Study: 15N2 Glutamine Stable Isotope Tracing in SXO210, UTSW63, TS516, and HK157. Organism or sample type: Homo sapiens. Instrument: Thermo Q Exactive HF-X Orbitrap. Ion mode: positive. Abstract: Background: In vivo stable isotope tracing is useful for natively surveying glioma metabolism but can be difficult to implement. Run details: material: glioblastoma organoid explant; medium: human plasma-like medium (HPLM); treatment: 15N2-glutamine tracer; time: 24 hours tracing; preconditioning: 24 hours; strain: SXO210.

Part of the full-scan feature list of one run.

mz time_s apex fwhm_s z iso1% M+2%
137.045 558 2.2e5 12 - - -
301.042 558 6.8e4 30 - - -
253.007 558 4.7e4 12 - - -
74.096 559 1.1e6 13 - - -
349.053 559 2.1e5 10 - - -
212.101 559 1.7e5 6 - - -
212.151 559 5.9e4 29 - - -
229.199 559 4.2e4 7 - - -
160.096 559 3.8e4 10 - - -
371.035 560 6.0e4 9 - - -
185.092 560 5.3e4 38 - - -
114.091 561 6.6e5 14 - - -
263.087 561 4.5e5 14 - - -
86.060 561 1.9e5 71 - - -
97.028 561 1.8e5 12 - - -
304.999 561 1.2e5 14 1 15 -
122.078 561 9.2e4 20 - - -
75.057 561 6.5e4 12 - - -
158.153 561 5.4e4 29 - - -
141.066 561 4.4e4 8 - - -
315.089 561 4.1e4 15 - - -
291.128 563 1.2e5 7 - - -
278.062 563 1.1e5 13 - - -
320.973 563 9.6e4 14 - - -
180.903 563 9.2e4 10 - - -
193.002 563 7.4e4 23 - - -
132.065 563 7.3e4 24 - - -
85.041 563 6.6e4 12 - - -
208.117 563 3.9e4 41 - - -
148.073 563 3.8e4 6 - - -
366.026 563 3.7e4 34 - - -
159.112 564 5.4e4 19 - - -
305.016 565 7.3e4 10 - - -
174.895 565 4.8e4 37 - - -
262.906 565 4.3e4 10 - - -
74.060 566 7.6e5 44 - - -
149.023 566 7.5e5 56 - - -
109.028 566 3.8e5 12 - - -
118.084 566 5.0e4 12 - - -
127.086 566 3.8e4 21 - - -
81.033 566 3.7e4 13 - - -
349.006 567 1.0e5 12 - - -
236.898 567 7.0e4 22 - - -
360.995 567 5.2e4 10 - - -
278.880 567 4.8e4 23 - - -
242.641 568 4.1e5 15 - - -
142.948 568 2.4e5 24 - - -
158.922 568 1.7e5 23 - - -
164.930 568 7.6e4 29 - - -
170.096 568 5.3e4 23 - - -
98.071 568 4.6e4 47 - - -
484.274 568 4.5e4 17 - - -
140.003 568 4.2e4 8 - - -
249.123 568 3.9e4 12 - - -
199.001 568 3.8e4 15 - - -
243.026 570 4.2e5 12 1 7 -
283.018 570 3.4e5 14 - - -
261.036 570 2.1e5 9 - - -
298.992 570 9.1e4 14 - - -
165.065 570 4.8e4 7 - - -
158.012 570 3.9e4 12 - - -
136.063 571 5.4e4 17 - - -
151.096 571 4.3e4 22 - - -
124.087 572 4.9e5 19 - - -
157.080 572 2.4e5 48 - - -
273.036 572 1.1e5 10 - - -
243.143 572 9.9e4 14 - - -
313.028 572 9.0e4 8 - - -
156.080 572 5.3e4 6 - - -
225.015 572 5.1e4 9 - - -
111.039 572 3.9e4 10 - - -
127.039 572 3.7e4 10 - - -
237.015 573 5.4e4 9 - - -
329.003 573 4.5e4 13 - - -
209.012 573 3.9e4 53 - - -
219.004 574 8.2e4 12 - - -
302.963 574 4.8e4 6 - - -
104.071 575 1.3e6 12 - - -
315.066 575 4.5e4 31 - - -
72.044 577 7.2e4 40 - - -
74.096 578 1.1e6 15 - - -
148.060 578 7.5e5 5 - - -
149.070 578 7.1e5 5 - - -
126.022 578 4.7e5 5 - - -
131.047 578 4.7e5 5 - - -
131.118 578 4.1e5 22 - - -
258.109 578 4.0e5 5 - - -
162.075 578 3.3e5 5 - - -
204.122 578 1.6e5 5 - - -
85.041 578 1.4e5 5 - - -
96.922 578 7.9e4 7 - - -
427.093 578 7.7e4 14 - - -
206.066 578 4.9e4 13 - - -
359.027 578 4.1e4 73 - - -
90.091 579 8.0e5 10 - - -
114.091 579 7.4e5 35 - - -
220.925 581 7.7e4 30 - - -
194.966 581 5.5e4 9 - - -
142.086 581 3.8e4 31 - - -
178.992 582 6.3e4 8 - - -
217.081 582 4.7e4 22 - - -
110.071 585 1.3e6 56 - - -
403.181 585 6.1e4 8 - - -
364.063 587 7.4e4 12 - - -
260.196 587 7.3e4 17 - - -
160.096 587 5.1e4 35 - - -
115.094 587 4.4e4 14 - - -
236.148 587 3.9e4 61 - - -
91.054 588 2.7e5 59 - - -
304.999 588 1.5e5 12 - - -
143.081 588 6.7e4 6 - - -
370.294 588 6.3e4 38 - - -
109.101 588 5.7e4 44 - - -
322.909 588 4.7e4 8 - - -
75.100 588 4.7e4 37 - - -
118.064 588 4.4e4 14 - - -
250.038 588 4.2e4 8 - - -
382.977 588 4.1e4 8 - - -
171.112 589 1.1e6 60 - - -
146.980 589 6.9e5 41 - - -
124.087 589 5.7e5 9 - - -
283.018 589 4.3e5 10 - - -
225.015 589 3.1e5 10 - - -
405.007 589 2.4e5 10 - - -
278.062 589 2.0e5 12 - - -
105.042 589 1.5e5 27 - - -
212.101 589 1.5e5 65 - - -
205.154 589 1.4e5 9 - - -
122.084 589 1.4e5 17 - - -
132.065 589 7.3e4 22 - - -
122.057 589 6.6e4 6 - - -
213.123 589 6.1e4 5 - - -
202.179 589 5.2e4 8 - - -
584.085 589 5.1e4 9 - - -
365.061 589 4.8e4 9 - - -
148.096 589 4.7e4 24 - - -
212.039 589 4.4e4 9 - - -
168.068 589 4.3e4 14 - - -
347.334 589 3.9e4 20 - - -
589.041 589 3.8e4 10 - - -
127.039 590 3.4e5 9 - - -
98.984 590 2.5e5 10 - - -
261.036 590 1.7e5 23 - - -
207.005 590 1.3e5 10 - - -
122.084 590 1.1e5 12 - - -
320.973 590 1.1e5 13 - - -
298.991 590 1.0e5 9 - - -
157.133 590 6.1e4 15 - - -
360.995 590 5.6e4 13 - - -
140.010 590 5.1e4 12 - - -
313.112 590 4.6e4 51 - - -
188.092 590 4.4e4 81 - - -
303.047 590 4.3e4 17 - - -
229.198 590 4.2e4 26 - - -
92.070 592 7.1e4 77 - - -
426.989 592 4.8e4 10 - - -
104.070 593 1.2e6 5 - - -
97.028 593 4.7e4 12 - - -
222.083 594 5.4e4 6 - - -
223.063 597 2.6e5 154 - - -
225.245 597 1.3e5 24 - - -
175.089 597 6.7e4 13 - - -
388.126 597 4.9e4 20 - - -
155.154 597 4.8e4 8 - - -
352.053 597 4.4e4 42 - - -
277.102 599 1.9e5 10 - - -
142.097 599 5.6e4 13 - - -
138.066 599 4.9e4 7 - - -
104.070 600 1.3e6 14 - - -
90.091 600 8.3e5 12 - - -
148.060 600 4.1e5 5 - - -
149.070 600 3.9e5 5 - - -
162.112 600 3.8e5 5 - - -
204.122 600 1.9e5 6 - - -
147.076 600 1.2e5 7 - - -
133.073 600 9.1e4 15 - - -
365.206 600 5.3e4 14 - - -
304.898 600 4.1e4 53 - - -
129.102 600 3.9e4 46 - - -
124.087 601 4.5e5 12 - - -
76.076 601 1.6e5 31 - - -
80.948 601 6.8e4 10 - - -
156.080 601 5.3e4 6 - - -
74.096 602 1.4e6 22 - - -
181.028 602 1.1e6 36 - - -
98.071 602 1.3e5 5 - - -
87.055 602 9.4e4 35 - - -
199.038 602 7.6e4 19 - - -
248.953 602 6.0e4 43 - - -
357.007 602 4.5e4 33 - - -
212.088 603 6.4e4 13 - - -
126.066 603 3.9e4 43 - - -
133.080 606 5.1e5 5 - - -
126.022 606 2.4e5 5 - - -
131.047 606 1.9e5 6 - - -
458.344 606 1.5e5 5 - - -
132.105 606 1.2e5 12 - - -
258.109 606 1.1e5 8 - - -
546.397 606 1.0e5 5 - - -
590.424 606 8.1e4 8 - - -
85.041 606 7.1e4 10 - - -
122.107 606 6.1e4 10 - - -
354.283 606 6.0e4 12 - - -
311.133 607 1.0e5 86 - - -
465.141 607 7.4e4 34 - - -
760.582 607 4.8e4 5 - - -
212.153 607 3.7e4 16 - - -
200.058 608 5.8e4 24 - - -
140.003 608 4.0e4 10 - - -
165.131 609 8.8e4 30 - - -
529.970 609 4.8e4 16 - - -
182.031 609 4.2e4 74 - - -
400.242 609 3.8e4 12 - - -
74.096 610 1.4e6 19 - - -
122.078 610 8.0e4 6 - - -
152.047 610 7.7e4 12 - - -
85.041 610 5.9e4 5 - - -
421.172 610 5.4e4 16 - - -
232.979 610 5.1e4 22 - - -
165.113 610 4.7e4 8 - - -
118.065 610 4.3e4 17 - - -
508.001 611 4.5e5 13 1 11 -
613.156 612 1.1e6 12 - - -
122.085 612 1.5e5 8 - - -
212.102 612 1.3e5 7 - - -
114.073 612 1.1e5 97 - - -
96.044 612 1.0e5 118 - - -
529.983 612 6.0e4 14 - - -
122.087 612 5.0e4 20 - - -
156.082 612 4.4e4 15 - - -
166.086 612 4.2e4 21 - - -
235.079 612 3.9e4 20 - - -
635.138 614 1.5e5 14 1 28 -
651.111 614 5.2e4 13 - - -
156.080 614 4.7e4 15 - - -
657.120 614 4.7e4 13 - - -
104.070 615 1.5e6 34 - - -
118.122 615 1.0e6 107 - - -
90.091 615 7.8e5 37 1 4 -
212.088 615 9.4e4 15 - - -
139.050 615 6.1e4 12 - - -
224.127 615 4.2e4 50 - - -
146.980 616 5.4e5 72 1 4 -
614.159 616 1.8e5 13 - - -
615.152 616 8.7e4 14 1 45 -
123.079 616 3.7e4 15 - - -
307.082 617 1.3e5 12 2 39 -
225.243 617 7.3e4 13 - - -
238.037 618 8.4e4 10 - - -
669.076 618 4.2e4 17 - - -
101.060 619 4.3e4 74 - - -
122.096 619 4.0e4 33 - - -
264.927 622 3.9e4 24 - - -
228.089 622 3.7e4 15 - - -
78.956 623 2.0e5 137 - - -
195.122 623 4.2e4 13 - - -
328.159 624 8.6e4 87 - - -
404.175 624 5.7e4 10 - - -
433.329 624 3.9e4 33 - - -
171.112 625 8.0e5 12 - - -
160.901 625 1.5e5 49 - - -
239.148 625 4.8e4 15 - - -
375.936 625 4.7e4 8 - - -
224.063 625 4.5e4 14 - - -
149.023 626 5.8e5 57 - - -
144.927 626 2.9e5 50 - - -
74.096 628 1.2e6 8 - - -
400.886 628 3.8e4 10 - - -
133.080 630 3.0e5 6 - - -
162.112 630 2.5e5 5 - - -
126.022 630 1.4e5 5 - - -
130.159 630 6.2e4 20 - - -
178.986 630 3.9e4 17 - - -
327.078 631 6.4e4 8 - - -
132.048 631 4.4e4 9 - - -
200.128 631 4.0e4 35 - - -
305.097 632 4.9e4 9 - - -
194.084 632 3.8e4 56 - - -
171.112 633 7.0e5 9 - - -
343.052 633 4.2e4 8 - - -
168.068 633 4.2e4 31 - - -
203.150 635 3.3e5 21 - - -
502.371 635 8.7e4 22 1 52 -
309.093 635 7.6e4 13 - - -
121.065 635 3.8e4 15 - - -
125.071 636 3.3e5 61 - - -
331.053 636 1.3e5 9 - - -
196.868 636 1.0e5 13 - - -
177.087 636 8.3e4 14 - - -
235.092 636 7.8e4 6 - - -
200.164 636 4.6e4 46 - - -
309.087 636 4.6e4 17 - - -
170.117 636 3.8e4 37 - - -
142.938 637 2.9e5 9 - - -
263.086 637 2.5e5 8 - - -
160.060 637 1.8e5 7 - - -
262.887 637 1.5e5 8 - - -
132.065 637 9.5e4 10 - - -
294.834 637 6.2e4 7 - - -
183.965 637 5.1e4 12 - - -
158.912 638 2.7e5 9 - - -
278.861 638 1.2e5 9 - - -
174.886 638 9.8e4 8 - - -
347.334 638 3.9e4 33 - - -
240.094 638 3.9e4 93 - - -
74.096 639 1.1e6 13 - - -
180.894 639 1.7e5 14 - - -
429.010 639 4.0e4 6 - - -
300.843 639 3.8e4 8 - - -
285.068 640 4.2e4 12 - - -
398.809 640 4.0e4 7 - - -
182.190 640 3.7e4 20 - - -
171.112 642 7.7e5 9 - - -
94.065 642 9.9e4 21 - - -
194.153 642 8.9e4 6 - - -
313.063 642 8.2e4 7 - - -
382.043 642 7.4e4 10 - - -
246.205 642 7.2e4 41 - - -
136.087 642 6.6e4 14 - - -
403.181 642 6.3e4 12 - - -
180.086 642 6.0e4 14 - - -
448.116 642 5.8e4 23 - - -
212.038 642 5.3e4 26 - - -
217.081 642 4.2e4 19 - - -
299.060 642 4.1e4 31 - - -
138.068 642 3.9e4 15 - - -
462.144 643 1.3e6 310 - - -
164.920 643 1.9e5 13 - - -
225.243 643 1.5e5 5 - - -
212.097 643 1.4e5 9 - - -
291.081 643 1.3e5 6 - - -
373.097 643 8.1e4 50 - - -
158.922 643 6.8e4 41 - - -
250.177 643 6.7e4 9 - - -
222.054 643 5.8e4 7 - - -
329.037 643 5.0e4 5 - - -
235.080 643 4.1e4 13 - - -
142.086 643 3.8e4 7 - - -
296.103 644 4.3e4 14 - - -
114.066 645 1.5e6 5 - - -
104.107 645 1.2e6 5 - - -
126.022 645 6.9e5 6 - - -
148.060 645 4.8e5 5 - - -
149.070 645 3.1e5 5 - - -
130.050 645 3.1e5 5 - - -
131.047 645 2.7e5 7 - - -
162.076 645 1.9e5 7 - - -
239.105 645 1.6e5 6 - - -
184.073 645 1.4e5 14 - - -
349.016 645 1.2e5 5 - - -
80.948 645 1.1e5 8 - - -
212.088 645 7.7e4 8 - - -
118.062 645 7.5e4 29 - - -
96.922 645 7.1e4 6 - - -
465.145 645 6.0e4 17 - - -
181.028 646 6.5e5 28 - - -
137.068 646 6.9e4 14 - - -
90.091 647 7.4e5 14 - - -
124.087 647 4.1e5 12 - - -
122.080 647 2.5e5 8 - - -
212.103 647 4.3e4 13 - - -
98.071 651 1.2e5 7 - - -
190.071 651 3.8e4 36 - - -
167.081 652 3.7e4 12 - - -
447.114 653 2.0e5 162 - - -
210.997 653 2.0e5 49 - - -
430.087 653 1.2e5 88 - - -
232.979 653 4.1e4 48 - - -
338.883 656 6.2e4 14 - - -
465.142 657 6.4e4 55 - - -
181.028 658 5.0e5 28 - - -
162.112 658 4.6e5 5 - - -
104.107 658 3.3e5 5 - - -
204.123 658 2.7e5 5 - - -
148.060 658 1.7e5 6 - - -
126.021 658 1.5e5 5 - - -
137.045 658 1.2e5 6 - - -
96.922 658 7.8e4 5 - - -
80.948 658 7.1e4 10 - - -
102.034 658 6.8e4 9 - - -
112.895 658 4.3e4 7 - - -
124.087 659 3.7e5 13 - - -
104.992 659 6.9e4 35 - - -
298.186 659 4.2e4 28 - - -
189.159 660 4.9e5 13 - - -
386.152 660 5.0e4 21 - - -
390.876 660 4.1e4 47 - - -
90.091 661 7.4e5 28 - - -
104.070 663 9.2e5 5 - - -
118.065 663 4.9e4 15 - - -
228.089 663 3.9e4 12 - - -
333.168 664 4.3e4 9 - - -
184.920 665 3.9e4 33 - - -
359.027 666 4.6e4 40 - - -
212.038 666 4.0e4 20 - - -
322.909 668 4.3e4 19 - - -
104.070 670 9.1e5 8 - - -
171.149 671 1.4e6 51 - - -
144.927 671 2.7e5 57 - - -
74.060 671 4.9e4 15 - - -
